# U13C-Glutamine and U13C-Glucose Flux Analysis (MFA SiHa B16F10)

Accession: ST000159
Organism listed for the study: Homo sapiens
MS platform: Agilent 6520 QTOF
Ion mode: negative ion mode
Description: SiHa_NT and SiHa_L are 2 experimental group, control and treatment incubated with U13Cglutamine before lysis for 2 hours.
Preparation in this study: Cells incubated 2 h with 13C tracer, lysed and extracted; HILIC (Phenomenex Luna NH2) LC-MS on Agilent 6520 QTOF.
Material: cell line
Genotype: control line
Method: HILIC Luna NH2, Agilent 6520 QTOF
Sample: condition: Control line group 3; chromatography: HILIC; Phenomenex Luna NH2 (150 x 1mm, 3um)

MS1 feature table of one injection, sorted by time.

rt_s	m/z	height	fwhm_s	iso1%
401	702.514	1.2e3	42	-
402	793.574	2.4e3	60	-
402	174.955	1.7e3	83	-
402	212.078	1.6e3	70	-
403	171.006	2.2e3	74	-
403	442.191	1.6e3	28	-
404	794.555	3.0e3	56	-
404	578.499	1.8e3	35	-
404	345.120	1.7e3	38	-
404	301.157	1.4e3	38	-
404	601.229	1.1e3	7	-
405	832.520	2.5e3	33	-
405	131.075	1.7e3	20	-
405	155.946	1.3e3	71	-
405	348.153	1.0e3	19	-
406	582.510	2.0e3	35	-
406	575.483	1.6e3	32	-
406	833.535	1.3e3	14	-
406	584.516	1.2e3	35	-
406	571.289	1.1e3	8	-
406	171.100	1.1e3	44	-
407	600.520	1.2e3	10	-
407	156.945	1.1e3	42	-
408	335.138	2.5e3	51	-
408	208.071	2.1e3	64	-
408	116.962	1.4e3	58	-
408	343.099	1.2e3	8	-
408	758.569	1.2e3	22	-
408	194.940	1.0e3	18	-
409	806.503	2.9e3	28	52
409	580.505	1.9e3	34	45
409	209.067	1.1e3	22	-
410	574.481	3.6e3	38	-
410	599.509	1.7e3	18	-
410	258.921	1.3e3	95	-
410	174.097	1.1e3	22	-
411	599.231	3.8e3	102	56
411	699.506	1.9e3	75	-
411	889.602	1.7e3	18	-
412	573.484	3.0e3	37	-
412	173.957	2.2e3	90	-
412	542.523	1.4e3	44	-
412	117.065	1.2e3	18	-
412	336.898	1.1e3	60	-
412	583.512	1.1e3	37	-
413	537.507	2.9e3	37	-
413	149.053	1.1e3	11	-
414	223.049	1.8e3	14	-
415	173.092	1.8e3	8	-
415	289.058	1.7e3	44	-
415	576.490	1.7e3	33	-
416	229.095	2.7e3	47	-
416	795.559	1.7e3	60	-
416	286.100	1.7e3	95	-
416	540.517	1.1e3	33	48
416	830.603	1.0e3	25	-
417	352.076	1.6e3	61	-
417	850.625	1.4e3	48	-
417	854.561	1.3e3	50	62
417	354.852	1.2e3	87	-
418	235.180	2.4e3	79	-
418	600.533	1.6e3	37	-
418	333.122	1.3e3	7	-
418	544.531	1.2e3	29	-
418	352.854	1.2e3	16	-
418	388.128	1.2e3	16	-
418	317.125	1.1e3	47	-
419	352.142	1.5e3	21	-
419	538.511	1.4e3	38	-
420	93.034	2.0e3	89	-
420	598.531	1.7e3	46	-
420	275.106	1.5e3	49	-
420	441.132	1.1e3	17	-
421	809.513	1.8e3	37	-
421	791.553	1.1e3	19	-
422	604.550	2.1e3	31	-
422	388.814	1.8e3	80	-
422	546.534	1.1e3	26	-
423	391.128	1.4e3	9	-
423	205.157	1.2e3	41	-
424	333.116	1.4e3	14	-
424	348.149	1.1e3	25	-
425	782.498	1.0e3	25	59
427	602.544	2.3e3	27	46
427	273.121	1.6e3	12	-
427	138.018	1.1e3	49	-
428	790.544	2.3e3	36	-
428	384.125	1.3e3	22	-
428	556.204	1.3e3	24	-
428	333.119	1.2e3	13	-
428	390.811	1.1e3	58	-
429	808.513	2.8e3	31	-
429	407.155	2.1e3	94	36
429	177.042	1.9e3	15	-
429	399.096	1.7e3	27	-
429	391.124	1.1e3	10	-
429	258.918	1.1e3	11	-
430	243.178	1.8e3	23	-
431	392.137	3.1e3	44	-
431	173.094	1.7e3	33	-
